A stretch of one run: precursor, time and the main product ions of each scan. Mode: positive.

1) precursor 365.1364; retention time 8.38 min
162.903 / 39 | 183.877 / 4 | 196.835 / 56 | 226.098 / 37 | 226.945 / 31 | 227.955 / 43 |
252.876 / 36 | 265.139 / 28 | 295.089 / 26 | 296.869 / 19 | 297.238 / 31 | 302.806 / 10 |
302.833 / 24 | 348.280 / 46 | 365.133 / 100

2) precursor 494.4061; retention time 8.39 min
82.035 / 57 | 117.089 / 42 | 117.112 / 54 | 133.084 / 47 | 135.103 / 58 | 137.021 / 58 |
172.137 / 42 | 173.157 / 55 | 177.112 / 42 | 214.245 / 46 | 238.250 / 51 | 244.184 / 55 |
249.126 / 57 | 251.211 / 50 | 268.263 / 47 | 370.260 / 47 | 406.861 / 53 | 448.099 / 53 |
449.385 / 100 | 450.395 / 42 | 491.373 / 44 | 494.399 / 97

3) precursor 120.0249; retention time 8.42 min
99.508 / 100 | 109.017 / 93 | 111.015 / 95

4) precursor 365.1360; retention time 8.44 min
90.974 / 23 | 101.059 / 25 | 117.095 / 17 | 120.130 / 3 | 133.082 / 23 | 147.997 / 28 |
151.096 / 53 | 158.967 / 26 | 184.888 / 19 | 226.951 / 27 | 227.952 / 24 | 299.153 / 22 |
303.280 / 20 | 310.902 / 19 | 319.286 / 21 | 327.052 / 16 | 331.195 / 21 | 336.768 / 20 |
363.300 / 22 | 363.391 / 16 | 363.429 / 37 | 365.135 / 100

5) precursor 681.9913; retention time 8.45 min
155.098 / 32 | 173.132 / 44 | 179.113 / 42 | 184.889 / 40 | 215.128 / 100 | 216.131 / 32 |
228.151 / 39 | 250.160 / 49 | 259.166 / 47 | 279.690 / 39 | 281.186 / 36 | 299.188 / 37 |
348.261 / 40 | 357.274 / 32 | 363.263 / 34 | 366.152 / 32 | 391.228 / 33 | 463.387 / 39 |
538.337 / 38 | 621.416 / 41 | 639.193 / 41 | 672.985 / 38

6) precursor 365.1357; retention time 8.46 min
80.948 / 32 | 97.062 / 47 | 157.142 / 35 | 172.119 / 31 | 179.118 / 33 | 184.895 / 24 |
196.871 / 34 | 280.112 / 42 | 347.320 / 25 | 363.327 / 40 | 365.137 / 100

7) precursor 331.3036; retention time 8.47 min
77.003 / 22 | 89.039 / 27 | 105.032 / 22 | 117.078 / 21 | 136.138 / 3 | 141.102 / 19 |
149.057 / 100 | 150.061 / 39 | 165.088 / 18 | 173.983 / 27 | 181.124 / 22 | 187.012 / 29 |
222.155 / 29 | 231.151 / 21 | 251.274 / 25 | 265.211 / 18 | 267.248 / 21 | 284.823 / 18 |
309.907 / 29 | 312.327 / 19 | 329.239 / 19 | 331.301 / 27

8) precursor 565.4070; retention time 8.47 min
90.981 / 54 | 121.066 / 56 | 137.104 / 61 | 139.114 / 62 | 152.998 / 55 | 197.197 / 46 |
225.143 / 54 | 229.144 / 49 | 261.105 / 48 | 282.289 / 45 | 283.252 / 51 | 293.218 / 82 |
299.312 / 45 | 300.289 / 49 | 311.293 / 52 | 370.294 / 52 | 399.060 / 59 | 410.345 / 48 |
531.441 / 60 | 562.426 / 57 | 563.405 / 61 | 565.410 / 100

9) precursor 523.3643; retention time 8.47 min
116.114 / 36 | 123.123 / 50 | 140.067 / 39 | 149.055 / 35 | 159.112 / 44 | 162.906 / 41 |
170.999 / 51 | 215.177 / 38 | 250.245 / 38 | 267.108 / 41 | 278.262 / 43 | 287.955 / 35 |
311.302 / 36 | 312.299 / 41 | 316.228 / 34 | 451.353 / 46 | 455.375 / 38 | 475.171 / 34 |
476.303 / 35 | 489.377 / 35 | 521.384 / 38 | 523.362 / 100

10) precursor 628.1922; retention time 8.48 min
140.065 / 84 | 141.166 / 58 | 167.060 / 55 | 167.104 / 75 | 223.062 / 58 | 225.041 / 89 |
227.023 / 81 | 239.095 / 70 | 250.969 / 77 | 269.005 / 53 | 269.247 / 52 | 300.076 / 51 |
301.154 / 52 | 355.072 / 90 | 356.074 / 64 | 364.271 / 60 | 371.102 / 100 | 371.114 / 81 |
372.104 / 69 | 457.349 / 50 | 625.307 / 51 | 626.480 / 57

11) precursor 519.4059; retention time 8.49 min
90.980 / 42 | 115.075 / 29 | 115.112 / 37 | 117.091 / 33 | 125.096 / 38 | 173.154 / 100 |
216.924 / 31 | 233.171 / 33 | 249.205 / 30 | 251.182 / 30 | 268.289 / 30 | 269.713 / 47 |
270.229 / 29 | 282.252 / 29 | 311.228 / 29 | 347.138 / 38 | 407.286 / 31 | 483.378 / 61 |
498.944 / 33 | 502.386 / 36 | 511.396 / 35 | 517.336 / 33

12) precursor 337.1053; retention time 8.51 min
87.047 / 19 | 121.104 / 27 | 136.124 / 16 | 138.933 / 2 | 150.016 / 14 | 151.889 / 8 |
167.112 / 18 | 170.965 / 23 | 240.085 / 5 | 245.195 / 2 | 248.195 / 13 | 298.102 / 18 |
301.182 / 17 | 319.321 / 18 | 337.106 / 100

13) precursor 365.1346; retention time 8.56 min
80.946 / 16 | 179.089 / 9 | 244.846 / 25 | 294.939 / 26 | 309.278 / 27 | 318.871 / 26 |
324.003 / 29 | 363.262 / 14 | 365.132 / 100

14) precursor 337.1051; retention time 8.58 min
109.101 / 35 | 133.980 / 31 | 135.001 / 24 | 136.080 / 19 | 153.011 / 21 | 161.029 / 3 |
294.035 / 3 | 300.954 / 9 | 301.027 / 8 | 319.254 / 29 | 335.187 / 17 | 337.107 / 100

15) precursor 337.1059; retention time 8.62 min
109.103 / 34 | 135.117 / 34 | 155.150 / 28 | 158.964 / 28 | 200.868 / 26 | 218.863 / 23 |
252.883 / 27 | 254.251 / 19 | 299.280 / 30 | 301.296 / 36 | 319.282 / 28 | 320.285 / 13 |
321.317 / 21 | 337.106 / 100

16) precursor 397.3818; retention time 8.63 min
80.946 / 31 | 95.084 / 48 | 97.103 / 29 | 101.059 / 39 | 123.115 / 67 | 135.121 / 36 |
142.119 / 40 | 147.120 / 39 | 160.127 / 30 | 160.976 / 49 | 161.124 / 29 | 172.108 / 30 |
226.954 / 37 | 247.241 / 29 | 281.198 / 24 | 287.301 / 37 | 300.923 / 39 | 301.292 / 35 |
336.093 / 31 | 361.314 / 42 | 381.315 / 38 | 397.383 / 100

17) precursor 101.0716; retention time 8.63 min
101.033 / 31 | 101.070 / 100

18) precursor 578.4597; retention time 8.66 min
77.080 / 34 | 135.084 / 54 | 177.110 / 28 | 189.111 / 38 | 197.125 / 32 | 215.136 / 38 |
221.246 / 32 | 227.197 / 30 | 243.158 / 100 | 266.128 / 29 | 303.176 / 28 | 303.231 / 44 |
317.201 / 30 | 319.183 / 36 | 351.217 / 29 | 362.305 / 30 | 363.039 / 34 | 467.137 / 31 |
530.255 / 30 | 575.361 / 38 | 576.317 / 32 | 578.462 / 79

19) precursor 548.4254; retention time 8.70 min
115.110 / 63 | 117.091 / 100 | 159.138 / 23 | 173.154 / 53 | 175.134 / 22 | 185.133 / 40 |
215.159 / 28 | 231.197 / 26 | 239.122 / 20 | 243.175 / 44 | 269.713 / 27 | 270.223 / 21 |
298.738 / 21 | 301.217 / 36 | 301.928 / 20 | 331.217 / 22 | 337.261 / 21 | 347.283 / 41 |
365.288 / 33 | 447.295 / 23 | 503.100 / 21 | 540.448 / 22

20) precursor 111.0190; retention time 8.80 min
88.006 / 81 | 101.017 / 100 | 111.017 / 91

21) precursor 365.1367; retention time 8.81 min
90.978 / 26 | 107.968 / 20 | 150.023 / 16 | 158.964 / 25 | 161.084 / 33 | 173.968 / 12 |
180.181 / 13 | 184.890 / 52 | 208.930 / 25 | 226.950 / 35 | 252.876 / 24 | 296.871 / 11 |
309.900 / 17 | 320.879 / 32 | 321.286 / 21 | 322.805 / 24 | 323.334 / 27 | 347.183 / 17 |
347.312 / 23 | 363.308 / 13 | 365.138 / 100

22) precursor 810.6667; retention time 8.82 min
90.981 / 71 | 101.059 / 58 | 140.069 / 64 | 144.877 / 95 | 151.096 / 79 | 168.154 / 58 |
199.131 / 74 | 216.918 / 58 | 226.858 / 82 | 255.235 / 99 | 256.271 / 58 | 376.178 / 69 |
469.318 / 81 | 495.300 / 58 | 532.165 / 63 | 533.817 / 58 | 552.520 / 73 | 578.778 / 73 |
582.730 / 62 | 771.662 / 63 | 779.474 / 73 | 810.667 / 100

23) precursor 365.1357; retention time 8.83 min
90.976 / 37 | 107.964 / 27 | 137.183 / 21 | 158.965 / 89 | 184.885 / 35 | 206.892 / 42 |
226.882 / 46 | 226.951 / 27 | 230.137 / 35 | 242.844 / 29 | 252.878 / 33 | 281.725 / 43 |
295.093 / 27 | 298.858 / 12 | 322.198 / 18 | 348.881 / 24 | 365.135 / 100

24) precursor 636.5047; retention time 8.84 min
117.096 / 26 | 133.081 / 23 | 155.101 / 28 | 162.906 / 26 | 184.892 / 26 | 197.122 / 21 |
213.010 / 27 | 239.153 / 29 | 243.110 / 31 | 243.160 / 69 | 259.156 / 23 | 275.196 / 23 |
279.175 / 26 | 287.183 / 22 | 311.288 / 23 | 374.376 / 25 | 382.341 / 25 | 410.345 / 23 |
495.309 / 22 | 533.886 / 21 | 633.421 / 24 | 636.505 / 100

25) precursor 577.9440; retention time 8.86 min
115.111 / 63 | 123.039 / 52 | 131.085 / 57 | 180.186 / 57 | 203.069 / 47 | 203.168 / 48 |
214.160 / 63 | 215.915 / 45 | 231.193 / 45 | 243.157 / 58 | 261.202 / 52 | 270.716 / 59 |
295.222 / 48 | 327.771 / 49 | 340.793 / 48 | 344.768 / 51 | 357.297 / 56 | 446.282 / 47 |
447.312 / 46 | 511.076 / 46 | 572.401 / 59 | 575.507 / 100

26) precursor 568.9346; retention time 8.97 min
115.079 / 42 | 155.093 / 40 | 166.955 / 42 | 173.155 / 65 | 185.138 / 62 | 214.160 / 69 |
231.196 / 80 | 232.201 / 43 | 233.173 / 46 | 243.194 / 42 | 263.232 / 41 | 280.262 / 56 |
281.248 / 40 | 299.288 / 47 | 312.257 / 41 | 315.277 / 44 | 347.277 / 42 | 360.763 / 48 |
534.491 / 49 | 552.496 / 100 | 553.504 / 55 | 554.433 / 45

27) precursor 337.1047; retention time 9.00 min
89.080 / 12 | 111.118 / 36 | 134.997 / 18 | 184.890 / 37 | 185.896 / 21 | 190.895 / 26 |
200.857 / 19 | 200.885 / 28 | 200.984 / 23 | 226.960 / 29 | 241.884 / 23 | 245.839 / 16 |
268.090 / 24 | 279.264 / 33 | 279.906 / 40 | 317.721 / 4 | 319.283 / 28 | 320.289 / 28 |
334.383 / 29 | 337.105 / 100

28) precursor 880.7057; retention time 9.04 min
133.088 / 20 | 158.967 / 22 | 171.145 / 19 | 187.142 / 24 | 253.218 / 23 | 267.229 / 58 |
270.164 / 22 | 280.688 / 20 | 281.249 / 57 | 282.253 / 47 | 282.292 / 24 | 283.254 / 19 |
313.167 / 21 | 325.224 / 21 | 420.890 / 21 | 428.732 / 20 | 441.298 / 41 | 445.003 / 19 |
877.723 / 23 | 878.135 / 19 | 878.789 / 20 | 880.706 / 100

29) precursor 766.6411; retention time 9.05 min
216.931 / 21 | 227.197 / 23 | 239.128 / 26 | 241.137 / 21 | 255.230 / 100 | 256.243 / 25 |
283.257 / 49 | 292.228 / 25 | 325.210 / 20 | 355.297 / 22 | 390.945 / 20 | 397.405 / 22 |
431.003 / 21 | 433.847 / 21 | 447.918 / 23 | 609.422 / 20 | 618.629 / 21 | 763.505 / 35 |
763.541 / 20 | 763.851 / 26 | 764.524 / 21 | 766.635 / 69

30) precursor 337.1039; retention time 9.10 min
97.099 / 48 | 128.098 / 27 | 181.869 / 33 | 182.892 / 41 | 184.892 / 34 | 269.962 / 24 |
270.975 / 15 | 320.285 / 36 | 321.318 / 24 | 335.347 / 28 | 337.104 / 100

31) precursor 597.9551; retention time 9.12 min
95.081 / 24 | 115.111 / 44 | 117.088 / 40 | 173.153 / 100 | 184.891 / 30 | 185.130 / 29 |
214.156 / 36 | 226.949 / 31 | 231.136 / 24 | 231.195 / 24 | 233.194 / 25 | 234.180 / 43 |
252.186 / 29 | 261.707 / 25 | 269.717 / 24 | 317.212 / 37 | 319.247 / 29 | 367.370 / 36 |
422.348 / 23 | 560.499 / 25 | 580.530 / 26 | 593.418 / 25

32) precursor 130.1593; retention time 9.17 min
100.895 / 17 | 112.086 / 6 | 120.028 / 28 | 130.160 / 100

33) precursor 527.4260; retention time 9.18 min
83.079 / 11 | 142.937 / 18 | 158.957 / 12 | 167.037 / 14 | 173.098 / 14 | 175.128 / 13 |
177.112 / 12 | 190.898 / 13 | 217.938 / 11 | 221.140 / 11 | 255.279 / 13 | 263.243 / 11 |
317.204 / 9 | 434.783 / 12 | 435.360 / 9 | 464.112 / 12 | 464.832 / 9 | 508.464 / 11 |
511.279 / 15 | 525.353 / 11 | 525.405 / 18 | 527.430 / 100

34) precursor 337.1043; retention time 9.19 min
80.946 / 47 | 101.059 / 45 | 142.959 / 43 | 292.870 / 27 | 305.208 / 5 | 318.924 / 51 |
333.086 / 16 | 335.205 / 31 | 337.105 / 100

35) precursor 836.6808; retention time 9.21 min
121.102 / 13 | 173.080 / 13 | 191.179 / 14 | 220.213 / 12 | 222.908 / 14 | 267.192 / 15 |
267.231 / 48 | 269.257 / 13 | 281.244 / 100 | 282.255 / 36 | 283.250 / 17 | 283.272 / 13 |
288.904 / 13 | 327.228 / 13 | 338.759 / 15 | 371.286 / 15 | 380.858 / 14 | 495.398 / 14 |
729.190 / 13 | 787.308 / 15 | 834.617 / 17 | 836.682 / 94

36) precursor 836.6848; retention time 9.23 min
99.042 / 28 | 117.089 / 25 | 123.116 / 22 | 133.100 / 23 | 142.164 / 26 | 151.945 / 25 |
161.127 / 23 | 189.174 / 29 | 213.191 / 22 | 216.924 / 29 | 219.209 / 27 | 253.222 / 26 |
271.302 / 27 | 281.250 / 71 | 298.293 / 25 | 359.193 / 23 | 369.349 / 36 | 390.174 / 28 |
402.363 / 25 | 477.253 / 24 | 537.493 / 24 | 836.684 / 100

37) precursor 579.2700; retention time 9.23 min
109.098 / 8 | 142.939 / 9 | 160.951 / 8 | 164.921 / 100 | 166.924 / 8 | 182.932 / 10 |
210.925 / 13 | 210.950 / 11 | 215.991 / 9 | 269.713 / 10 | 281.311 / 8 | 289.144 / 8 |
312.242 / 10 | 315.334 / 12 | 318.111 / 8 | 397.251 / 11 | 488.409 / 8 | 537.424 / 9 |
547.448 / 11 | 566.381 / 10 | 574.067 / 10 | 579.266 / 14

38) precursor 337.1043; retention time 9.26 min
135.117 / 14 | 151.094 / 23 | 167.943 / 19 | 186.053 / 26 | 186.993 / 25 | 219.169 / 28 |
261.816 / 27 | 268.100 / 27 | 273.264 / 18 | 292.269 / 31 | 319.292 / 38 | 337.104 / 100

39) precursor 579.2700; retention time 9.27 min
95.082 / 5 | 101.101 / 6 | 115.079 / 6 | 115.111 / 14 | 142.937 / 12 | 164.855 / 6 |
164.921 / 100 | 165.924 / 10 | 189.937 / 5 | 210.926 / 31 | 212.931 / 5 | 240.904 / 7 |
245.185 / 6 | 265.253 / 6 | 269.246 / 6 | 382.749 / 6 | 448.351 / 6 | 511.278 / 7 |
576.492 / 10 | 577.400 / 6 | 577.493 / 9 | 579.264 / 8

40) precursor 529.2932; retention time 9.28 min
122.964 / 10 | 142.938 / 100 | 143.938 / 14 | 158.911 / 9 | 158.967 / 10 | 160.946 / 18 |
161.077 / 11 | 184.217 / 10 | 191.899 / 9 | 209.157 / 11 | 233.168 / 9 | 241.217 / 13 |
271.256 / 9 | 286.890 / 10 | 371.220 / 15 | 417.312 / 11 | 456.261 / 9 | 467.820 / 12 |
511.278 / 51 | 511.337 / 10 | 526.357 / 9 | 527.432 / 15

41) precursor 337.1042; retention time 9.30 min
156.998 / 35 | 189.075 / 23 | 190.897 / 7 | 193.082 / 17 | 197.010 / 36 | 201.974 / 14 |
202.981 / 24 | 203.078 / 32 | 252.864 / 28 | 271.204 / 21 | 273.132 / 25 | 294.083 / 26 |
319.190 / 25 | 319.274 / 26 | 320.299 / 15 | 321.178 / 9 | 321.214 / 17 | 335.285 / 23 |
337.105 / 100

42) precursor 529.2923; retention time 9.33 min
83.083 / 12 | 91.116 / 12 | 142.937 / 100 | 142.976 / 10 | 158.962 / 21 | 160.946 / 26 |
171.132 / 10 | 171.158 / 13 | 175.097 / 12 | 226.956 / 14 | 231.212 / 15 | 249.255 / 12 |
253.222 / 11 | 281.233 / 17 | 281.243 / 10 | 284.280 / 16 | 361.038 / 11 | 495.412 / 14 |
511.280 / 30 | 512.286 / 29 | 513.308 / 11 | 529.292 / 14

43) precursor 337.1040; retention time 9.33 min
87.043 / 37 | 111.080 / 35 | 132.988 / 35 | 182.892 / 33 | 184.889 / 36 | 185.068 / 32 |
188.933 / 40 | 198.178 / 33 | 200.970 / 38 | 268.175 / 57 | 293.776 / 4 | 298.892 / 23 |
303.176 / 40 | 317.923 / 9 | 319.282 / 35 | 321.350 / 31 | 337.106 / 100

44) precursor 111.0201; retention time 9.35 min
98.959 / 70 | 100.008 / 91 | 109.011 / 100

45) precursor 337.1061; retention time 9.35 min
89.059 / 18 | 90.979 / 19 | 107.961 / 16 | 151.096 / 16 | 190.906 / 18 | 193.934 / 2 |
269.133 / 11 | 294.168 / 12 | 319.247 / 18 | 319.290 / 14 | 319.705 / 6 | 320.125 / 9 |
333.693 / 13 | 335.187 / 21 | 337.105 / 100

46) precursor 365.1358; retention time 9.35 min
90.976 / 17 | 99.040 / 15 | 109.103 / 28 | 129.886 / 18 | 133.093 / 21 | 133.155 / 4 |
151.094 / 15 | 158.967 / 19 | 184.884 / 9 | 226.969 / 16 | 245.120 / 21 | 252.880 / 15 |
254.188 / 10 | 296.875 / 16 | 298.872 / 10 | 320.864 / 27 | 343.883 / 9 | 349.888 / 10 |
365.133 / 100

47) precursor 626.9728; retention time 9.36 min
101.096 / 56 | 115.111 / 53 | 164.919 / 49 | 173.152 / 100 | 173.172 / 34 | 174.162 / 32 |
175.130 / 50 | 181.124 / 31 | 184.890 / 59 | 203.171 / 30 | 214.159 / 52 | 241.205 / 33 |
260.919 / 29 | 261.205 / 30 | 269.720 / 40 | 290.240 / 47 | 301.208 / 30 | 381.933 / 34 |
488.770 / 30 | 558.419 / 36 | 608.554 / 33 | 625.449 / 63

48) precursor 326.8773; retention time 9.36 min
80.948 / 19 | 90.976 / 100 | 91.980 / 14 | 97.105 / 35 | 98.963 / 27 | 107.964 / 44 |
108.986 / 27 | 158.965 / 52 | 209.119 / 30 | 213.007 / 21 | 227.080 / 31 | 230.858 / 30 |
233.897 / 16 | 262.907 / 31 | 270.844 / 30 | 281.912 / 46 | 282.275 / 14 | 283.148 / 15 |
286.304 / 27 | 309.225 / 22 | 310.240 / 40 | 325.238 / 33

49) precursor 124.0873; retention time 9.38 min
108.067 / 15 | 124.088 / 100

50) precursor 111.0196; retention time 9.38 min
100.012 / 100

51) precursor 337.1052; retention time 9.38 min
107.966 / 27 | 127.152 / 35 | 133.992 / 19 | 151.050 / 24 | 162.911 / 28 | 172.085 / 27 |
184.887 / 31 | 200.855 / 28 | 200.959 / 29 | 202.948 / 16 | 292.214 / 18 | 308.254 / 34 |
319.297 / 21 | 335.253 / 7 | 337.107 / 100

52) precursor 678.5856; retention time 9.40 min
115.111 / 16 | 123.043 / 14 | 124.053 / 14 | 142.939 / 75 | 226.954 / 23 | 229.874 / 14 |
255.233 / 100 | 256.239 / 38 | 264.850 / 14 | 281.245 / 33 | 282.865 / 13 | 283.267 / 13 |
310.852 / 21 | 350.766 / 13 | 413.266 / 16 | 456.754 / 13 | 470.843 / 15 | 511.287 / 17 |
512.284 / 15 | 571.850 / 18 | 640.938 / 18 | 678.586 / 46

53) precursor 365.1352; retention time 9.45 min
90.976 / 75 | 133.086 / 37 | 151.099 / 32 | 180.887 / 38 | 184.888 / 79 | 216.921 / 18 |
217.100 / 34 | 226.953 / 47 | 226.975 / 48 | 227.944 / 38 | 268.901 / 39 | 270.887 / 27 |
283.065 / 21 | 285.209 / 23 | 300.882 / 37 | 320.871 / 36 | 322.174 / 19 | 323.874 / 23 |
326.904 / 36 | 351.247 / 27 | 363.225 / 25 | 365.136 / 100

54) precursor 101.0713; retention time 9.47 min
101.071 / 100 | 101.087 / 47

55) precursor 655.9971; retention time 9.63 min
82.947 / 37 | 101.093 / 55 | 115.113 / 100 | 117.089 / 55 | 150.884 / 39 | 173.152 / 70 |
174.159 / 60 | 175.134 / 57 | 214.154 / 38 | 226.953 / 55 | 230.876 / 41 | 231.192 / 84 |
232.186 / 46 | 233.172 / 53 | 269.723 / 46 | 279.188 / 47 | 299.242 / 38 | 309.233 / 40 |
367.732 / 41 | 423.823 / 46 | 488.774 / 58 | 521.392 / 46

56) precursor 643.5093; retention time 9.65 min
82.945 / 24 | 85.108 / 16 | 90.974 / 17 | 155.108 / 16 | 169.197 / 18 | 177.912 / 17 |
183.209 / 17 | 227.169 / 17 | 240.908 / 19 | 257.182 / 17 | 277.231 / 22 | 284.809 / 22 |
309.270 / 17 | 342.862 / 21 | 359.268 / 20 | 362.864 / 17 | 389.762 / 21 | 418.194 / 16 |
440.810 / 24 | 625.445 / 18 | 637.796 / 19 | 643.511 / 100

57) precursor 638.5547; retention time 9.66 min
99.078 / 27 | 117.086 / 25 | 185.141 / 30 | 199.097 / 26 | 199.134 / 32 | 220.897 / 28 |
233.171 / 26 | 255.233 / 72 | 256.235 / 44 | 306.859 / 35 | 323.230 / 26 | 357.748 / 30 |
396.941 / 31 | 400.816 / 30 | 435.841 / 28 | 446.883 / 27 | 454.657 / 27 | 530.148 / 26 |
621.425 / 27 | 621.538 / 32 | 635.575 / 26 | 638.556 / 100

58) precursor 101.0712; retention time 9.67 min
89.657 / 41 | 101.072 / 100

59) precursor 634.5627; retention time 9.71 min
117.091 / 45 | 158.964 / 53 | 199.143 / 39 | 209.016 / 45 | 226.958 / 47 | 255.231 / 100 |
256.182 / 42 | 256.230 / 55 | 282.072 / 57 | 283.263 / 45 | 301.983 / 42 | 306.202 / 45 |
324.852 / 46 | 326.876 / 45 | 335.730 / 48 | 369.362 / 41 | 379.308 / 46 | 403.257 / 40 |
411.776 / 59 | 464.893 / 44 | 625.969 / 42 | 632.470 / 49

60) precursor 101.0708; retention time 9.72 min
101.071 / 100

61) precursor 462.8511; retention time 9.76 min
90.977 / 28 | 99.124 / 26 | 120.986 / 23 | 133.084 / 28 | 141.168 / 20 | 158.964 / 80 |
172.119 / 30 | 183.212 / 24 | 226.951 / 100 | 242.847 / 20 | 267.098 / 18 | 291.725 / 33 |
294.943 / 30 | 315.832 / 35 | 325.207 / 17 | 325.303 / 17 | 331.065 / 30 | 341.109 / 34 |
358.821 / 17 | 387.132 / 30 | 443.185 / 20 | 445.376 / 20

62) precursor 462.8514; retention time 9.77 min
85.099 / 53 | 90.975 / 42 | 158.964 / 100 | 170.971 / 37 | 199.999 / 40 | 200.953 / 27 |
226.953 / 93 | 245.105 / 29 | 266.199 / 36 | 272.982 / 40 | 294.953 / 35 | 296.867 / 45 |
325.917 / 50 | 327.224 / 34 | 329.014 / 32 | 329.808 / 25 | 337.225 / 22 | 347.787 / 29 |
394.210 / 31 | 403.205 / 32 | 415.759 / 27 | 461.320 / 42

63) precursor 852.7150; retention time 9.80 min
101.095 / 27 | 111.122 / 22 | 121.104 / 25 | 212.181 / 24 | 266.822 / 23 | 269.247 / 42 |
281.248 / 74 | 283.263 / 60 | 284.266 / 58 | 285.271 / 22 | 295.262 / 34 | 307.264 / 25 |
311.386 / 23 | 342.925 / 24 | 352.798 / 20 | 358.772 / 26 | 550.872 / 24 | 786.538 / 32 |
795.002 / 22 | 847.093 / 21 | 850.701 / 73 | 852.708 / 100

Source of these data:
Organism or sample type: Homo sapiens
Acquired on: maXis
Study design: Skin swabs from healthy volunteers were collected weekly over 9 weeks while beauty product use was stopped, then a set of common products was applied, then normal routines resumed. The study asks how personal care products change skin chemistry and how long their ingredients persist.
Sample: material: skin swab, Face; clinical group: healthy; time: week 8; method: C18 positive ESI, maXis Q-TOF; treatment: personal products resumed
Project: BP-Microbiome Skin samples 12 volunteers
